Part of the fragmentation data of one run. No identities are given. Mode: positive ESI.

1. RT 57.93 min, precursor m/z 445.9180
[72.9121,38];[73.9710,8];[90.9891,45];[98.9970,100];[149.0381,14];[166.9450,30];[167.9040,13];[209.0091,12];[224.9381,11];[318.7800,9];[325.0181,8];[325.8851,13];[342.0100,37];[344.1550,9];[358.9670,72];[359.7960,57];[360.1490,81];[430.0850,13]

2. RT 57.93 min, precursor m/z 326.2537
[44.9470,7];[56.9580,28];[58.9090,100];[68.9260,7];[70.9830,16];[85.0460,29];[87.1070,10];[88.0151,21];[98.9510,9];[117.0931,14];[120.9400,32];[147.1320,10];[165.1221,12];[183.1380,31];[223.1630,9];[241.9181,9];[283.9100,9];[309.1501,12]

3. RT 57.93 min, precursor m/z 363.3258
[56.9040,34];[148.9550,100];[191.1990,3];[251.0660,9];[345.0670,3]

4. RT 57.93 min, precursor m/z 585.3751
[65.0300,38];[86.0260,74];[102.0940,100];[202.1871,42];[265.0930,63];[284.0410,50];[344.2470,44];[394.3440,35];[409.9930,43];[449.2280,42];[473.9051,57];[485.1940,92];[485.8490,46];[499.3190,95];[511.2750,40];[526.3170,71];[567.2450,96];[568.1680,54]

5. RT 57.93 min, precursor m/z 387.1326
[73.0050,18];[90.9780,19];[148.9730,34];[161.9380,27];[167.1080,12];[220.0100,12];[221.0910,32];[223.0590,36];[225.0271,70];[226.9550,100];[229.0971,15];[239.0171,23];[239.9890,16];[241.0480,51];[246.0110,40];[264.0540,12];[299.0610,25];[300.9770,29]

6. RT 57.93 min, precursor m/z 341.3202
[54.9151,18];[57.0891,4];[69.1000,3];[72.9800,52];[80.9060,5];[83.0950,4];[91.0680,52];[95.0491,4];[99.0421,100];[234.9811,3];[268.9401,5];[322.9001,4];[324.9351,14]

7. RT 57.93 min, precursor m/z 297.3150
[56.9831,20];[68.9941,18];[71.0850,15];[74.0991,21];[74.9970,13];[83.0970,16];[86.9960,17];[91.0260,14];[93.1100,16];[226.0451,55];[226.9521,53];[228.0860,100];[229.9940,14];[238.2010,14];[253.2171,14];[268.1211,11];[281.9631,29];[283.8491,20]

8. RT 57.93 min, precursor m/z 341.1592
[54.9430,16];[57.0030,8];[72.9881,95];[74.9470,4];[81.0571,6];[91.0171,100];[99.0120,96];[108.9251,4];[219.1640,4];[225.0511,4];[280.8351,3];[285.2241,4];[323.1950,8];[324.8700,39]

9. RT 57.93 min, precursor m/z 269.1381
[54.9021,18];[57.0140,60];[69.0441,19];[70.9861,31];[84.0511,10];[87.9800,11];[95.0520,11];[97.0120,14];[99.0370,100];[99.9930,54];[133.1161,9];[135.0881,11];[151.0020,10];[154.9630,8];[158.1230,56];[179.9111,11];[197.8321,12];[200.0451,15]

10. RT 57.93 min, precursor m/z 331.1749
[56.9800,3];[81.0780,4];[91.0710,14];[92.0160,7];[99.0230,100];[108.0100,5];[117.1490,6];[128.9631,3];[137.0231,3];[149.1250,5];[175.1360,7];[177.0110,4];[203.0761,3];[214.9881,8];[217.0011,4];[229.0060,7];[240.9700,3];[271.1100,6]

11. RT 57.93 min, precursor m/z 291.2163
[57.0111,90];[59.0050,22];[69.0520,44];[80.9920,16];[100.9900,15];[105.0120,19];[109.0891,41];[121.1380,100];[125.0821,33];[163.0171,19];[165.8921,15];[179.0551,28];[203.0590,19];[217.2320,16];[231.1660,16];[245.2531,35];[249.0890,24];[273.2281,58]

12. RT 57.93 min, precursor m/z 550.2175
[150.9231,43];[167.0181,27];[221.1120,51];[221.9670,52];[223.0871,58];[225.0811,48];[226.0681,49];[226.9470,48];[239.0281,48];[240.1030,97];[241.1120,100];[242.0200,49];[295.1760,30];[297.2770,31];[298.0070,24];[301.0221,34];[302.1460,27];[372.2430,36]

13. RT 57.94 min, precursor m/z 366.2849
[58.0610,25];[58.9910,18];[74.0040,13];[81.0070,22];[96.0150,26];[98.8901,25];[101.1210,100];[115.0950,37];[149.0230,16];[156.9200,20];[170.9770,13];[175.0520,15];[197.1251,22];[227.8951,15];[267.9871,37];[293.3160,15];[324.1611,26];[331.2301,22]

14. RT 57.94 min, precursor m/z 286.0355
[54.9740,26];[56.9450,32];[69.0310,97];[85.0701,19];[97.0800,18];[99.0410,100];[109.0310,26];[110.9980,96];[124.8670,20];[143.0470,18];[161.9881,79];[163.0620,26];[171.0470,18];[171.8241,23];[213.0130,17];[218.0391,42];[223.0301,19];[269.0300,39]

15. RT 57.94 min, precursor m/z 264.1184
[85.0750,15];[101.0560,45];[105.1390,11];[110.9581,10];[120.0170,10];[127.1081,13];[131.1131,12];[152.1960,12];[161.9600,26];[162.9540,17];[182.0661,25];[204.0610,35];[218.0860,27];[220.1440,11];[222.1020,100];[228.2200,19];[245.8151,10];[247.0291,11]

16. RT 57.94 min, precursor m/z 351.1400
[56.9051,7];[58.9240,6];[101.0400,100];[105.1440,7];[122.9711,7];[164.1690,6];[198.0710,6];[201.0491,7];[210.2431,9];[216.1401,10];[221.9170,7];[228.0421,68];[231.2791,6];[241.0130,7];[246.0150,7];[259.0670,8];[323.0091,11];[333.1830,16]

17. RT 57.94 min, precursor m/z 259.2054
[56.9540,68];[85.0401,33];[95.0331,47];[98.9720,43];[100.9480,78];[110.8710,64];[123.0251,37];[128.9010,39];[142.9551,30];[146.9190,33];[156.9181,33];[158.9740,100];[174.9690,60];[188.9901,36];[197.0111,45];[212.8871,61];[215.0950,83];[241.1661,55]

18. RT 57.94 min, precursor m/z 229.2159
[54.9220,20];[56.9731,7];[69.0090,26];[70.9810,4];[83.0700,11];[88.0240,15];[96.9800,6];[100.0601,100];[105.0490,9];[108.0540,25];[111.0221,6];[114.0940,19];[115.0680,11];[142.0301,5];[151.0370,9];[154.9530,4];[159.0881,3];[183.1681,4]

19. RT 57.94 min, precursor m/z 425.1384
[56.9260,45];[57.9620,25];[58.9190,29];[99.0351,100];[99.9151,62];[155.0620,35];[293.0360,29];[307.2650,28];[325.2191,43];[333.1040,34];[336.2780,35];[364.8540,31];[365.1890,33];[371.2840,33];[389.1830,31];[391.1331,44];[407.0770,30];[408.3200,28]

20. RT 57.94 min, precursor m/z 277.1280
[56.9231,20];[99.1290,7];[105.0570,6];[109.1230,6];[133.1020,5];[137.0521,6];[156.9930,29];[159.0331,24];[161.0891,5];[171.0950,7];[177.0060,9];[178.9741,11];[183.2031,6];[201.0831,8];[216.8501,6];[221.0810,27];[235.1910,100];[277.1250,62]

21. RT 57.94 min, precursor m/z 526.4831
[83.0331,17];[84.9531,6];[86.0770,9];[87.9990,13];[100.1340,100];[117.0090,6];[255.0131,8];[264.0830,8];[266.2861,21];[339.1020,6];[358.9720,6];[368.7300,9];[449.1081,16];[455.3010,6];[477.7220,19];[485.5080,5];[494.7440,7];[506.8170,6]

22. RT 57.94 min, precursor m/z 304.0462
[54.9310,7];[68.9451,33];[80.9031,5];[99.0021,5];[111.1151,100];[113.0561,18];[199.1960,6];[215.1811,4];[232.9500,3];[258.1151,3]

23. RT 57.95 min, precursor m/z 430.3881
[70.9850,16];[73.0230,28];[90.9860,20];[99.0080,20];[121.1080,13];[149.1130,13];[166.9060,14];[185.0110,12];[203.0820,15];[204.1370,12];[209.0021,13];[216.1390,14];[342.0790,13];[358.8430,13];[359.1770,26];[359.9431,100];[394.2650,11];[412.0500,13]

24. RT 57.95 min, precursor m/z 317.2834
[56.9771,76];[80.9391,70];[83.0810,52];[95.0091,62];[101.0520,47];[109.0520,100];[119.0571,78];[120.9690,45];[123.0180,79];[129.0890,61];[139.0171,55];[161.0181,44];[169.0631,53];[173.1090,48];[203.1871,49];[227.0000,46];[257.1520,64];[299.0490,90]

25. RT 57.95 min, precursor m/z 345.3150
[56.9310,73];[85.0470,28];[95.0260,28];[97.0780,38];[106.9970,27];[109.1301,26];[148.9860,28];[204.1650,92];[214.9190,89];[221.9330,100];[222.2520,77];[249.1020,25];[254.9610,42];[257.1360,34];[274.2850,33];[309.2590,27];[327.1201,93];[328.0470,47]

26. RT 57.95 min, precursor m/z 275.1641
[57.0641,100];[84.0540,31];[84.9770,36];[88.9910,57];[95.0770,32];[104.9970,48];[107.0451,32];[109.0401,41];[123.0370,33];[149.1110,53];[158.8600,32];[161.0591,28];[177.0680,28];[223.7640,37];[229.0241,37];[239.1110,30];[246.9301,37];[257.1870,78]

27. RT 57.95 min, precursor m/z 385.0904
[70.9640,21];[73.0570,36];[90.9340,21];[101.0220,25];[111.0320,68];[129.0310,100];[147.0350,61];[148.9640,20];[226.0880,21];[226.9880,26];[228.0401,21];[240.0311,23];[240.8981,23];[284.9380,33];[298.1430,25];[301.1131,20];[302.0250,16];[355.1320,43]

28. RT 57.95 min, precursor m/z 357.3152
[56.9830,40];[69.0000,19];[72.9990,100];[73.9960,15];[91.0690,78];[92.0501,15];[93.0701,38];[98.9310,27];[148.9850,14];[163.1821,15];[250.1721,20];[268.8751,15];[269.3321,22];[271.0000,19];[283.1991,43];[284.9211,24];[286.1120,31];[287.0200,96]

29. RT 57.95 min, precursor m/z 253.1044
[56.9640,46];[58.9300,14];[68.8980,22];[81.0090,23];[85.0061,21];[95.0980,14];[98.8811,89];[107.0051,13];[109.1100,29];[123.0710,34];[133.0651,15];[137.0560,13];[140.9910,41];[151.0590,12];[179.0530,29];[197.1230,80];[198.9291,12];[253.1030,100]

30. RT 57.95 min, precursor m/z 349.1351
[56.9840,17];[81.0320,5];[99.0431,10];[102.0920,4];[113.0630,5];[117.0760,6];[147.0040,100];[148.9650,12];[157.1830,6];[181.1481,5];[185.0451,5];[228.9021,20];[260.9451,4];[271.2060,8];[303.0810,4];[312.9610,3];[331.1000,11];[332.3850,5]

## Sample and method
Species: Homo sapiens
Acquired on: Orbitrap Eclipse
Study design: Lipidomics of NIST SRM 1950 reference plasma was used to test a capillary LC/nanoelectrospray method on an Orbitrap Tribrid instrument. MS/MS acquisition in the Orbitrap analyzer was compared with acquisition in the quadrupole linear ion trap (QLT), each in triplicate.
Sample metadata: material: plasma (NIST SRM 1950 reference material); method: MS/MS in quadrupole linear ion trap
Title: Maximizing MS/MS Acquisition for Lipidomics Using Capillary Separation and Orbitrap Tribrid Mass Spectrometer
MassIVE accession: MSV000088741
